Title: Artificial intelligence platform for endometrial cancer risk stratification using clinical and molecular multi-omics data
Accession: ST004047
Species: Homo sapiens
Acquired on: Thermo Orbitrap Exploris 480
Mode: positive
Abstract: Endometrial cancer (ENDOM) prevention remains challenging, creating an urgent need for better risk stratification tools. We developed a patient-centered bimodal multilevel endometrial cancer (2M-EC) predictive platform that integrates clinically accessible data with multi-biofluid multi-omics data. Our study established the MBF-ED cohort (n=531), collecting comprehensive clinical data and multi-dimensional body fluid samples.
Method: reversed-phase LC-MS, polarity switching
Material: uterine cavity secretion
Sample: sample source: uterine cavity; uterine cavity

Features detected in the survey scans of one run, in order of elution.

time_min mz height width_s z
9.11 380.337 1.4e6 9 -
9.11 80.050 1.4e6 5 -
9.11 466.373 1.0e6 3 -
9.11 1080.290 8.6e5 4 -
9.11 543.397 7.2e5 13 -
9.12 89.060 9.5e6 4 -
9.12 405.368 7.1e6 4 1
9.12 385.271 6.2e6 3 1
9.12 133.086 5.9e6 14 -
9.12 285.279 4.5e6 3 1
9.12 792.589 3.9e6 38 -
9.12 725.871 2.1e6 3 -
9.12 791.559 2.0e6 3 2
9.12 815.608 1.8e6 3 -
9.12 692.182 1.5e6 5 -
9.12 726.537 1.5e6 5 -
9.12 808.926 1.4e6 3 -
9.12 92.627 1.3e6 3 -
9.12 734.555 1.2e6 7 -
9.12 672.490 7.8e5 4 -
9.12 455.346 6.8e5 6 -
9.13 955.708 4.0e6 4 2
9.13 837.589 3.3e6 3 1
9.13 873.661 2.6e6 3 -
9.13 92.516 2.3e6 3 -
9.13 769.547 2.2e6 3 2
9.13 1006.743 1.9e6 4 2
9.13 853.564 1.9e6 3 -
9.13 759.894 1.7e6 5 3
9.13 842.947 1.1e6 3 -
9.13 494.405 1.0e6 3 -
9.13 482.405 7.1e5 10 -
9.14 537.435 3.9e6 3 1
9.14 330.246 3.7e6 7 -
9.14 270.279 3.1e6 5 -
9.14 559.418 2.9e6 3 -
9.14 828.274 1.7e6 4 -
9.14 643.150 1.5e6 3 3
9.14 677.172 1.2e6 3 -
9.14 793.916 1.1e6 3 3
9.14 521.385 7.6e5 11 -
9.15 260.238 4.6e6 4 1
9.15 796.584 2.6e6 20 1
9.15 747.533 2.5e6 3 2
9.15 745.219 1.5e6 5 -
9.15 711.195 1.5e6 3 -
9.15 1057.776 1.3e6 3 2
9.15 610.184 1.3e6 5 -
9.15 607.391 1.2e6 6 -
9.15 529.382 1.0e6 17 -
9.15 1109.813 9.7e5 5 -
9.15 677.842 8.4e5 3 -
9.15 422.347 8.0e5 3 -
9.17 663.453 6.6e6 10 1
9.17 793.560 4.4e6 3 1
9.17 829.635 3.8e6 3 1
9.17 725.521 3.7e6 3 2
9.17 87.624 3.6e6 3 -
9.17 771.582 2.9e6 3 -
9.17 809.538 2.5e6 3 -
9.17 779.575 1.8e6 3 -
9.17 87.735 1.8e6 3 -
9.17 1007.745 1.7e6 5 -
9.17 745.887 1.5e6 3 -
9.17 779.909 1.1e6 5 -
9.17 856.580 9.4e5 13 -
9.17 611.184 8.7e5 5 -
9.17 828.607 8.0e5 3 -
9.17 628.466 6.7e5 11 -
9.18 320.316 9.0e6 3 1
9.18 984.728 3.1e6 5 2
9.18 662.832 2.1e6 4 -
9.18 663.166 1.0e6 3 -
9.18 558.447 8.5e5 13 -
9.19 749.538 6.7e6 4 1
9.19 75.055 6.1e6 13 -
9.19 508.376 5.6e6 4 1
9.19 493.407 4.6e6 3 -
9.19 395.292 4.5e6 3 1
9.19 515.391 3.8e6 3 -
9.19 820.598 3.0e6 29 -
9.19 703.507 2.9e6 4 2
9.19 764.572 2.6e6 9 1
9.19 341.245 1.8e6 3 -
9.19 893.658 1.6e6 17 -
9.19 1035.764 1.6e6 4 2
9.19 813.598 1.5e6 3 -
9.19 722.508 1.5e6 7 -
9.19 817.625 1.4e6 18 -
9.19 696.520 1.1e6 5 -
9.20 82.732 4.8e6 3 -
9.20 727.556 4.0e6 3 1
9.20 765.510 2.7e6 3 -
9.20 82.843 2.1e6 3 -
9.20 730.541 1.9e6 3 3
9.20 764.900 1.8e6 5 -
9.20 798.590 1.3e6 8 3
9.20 1086.796 9.6e5 5 2
9.21 681.494 2.5e6 4 2
9.21 842.636 1.5e6 18 1
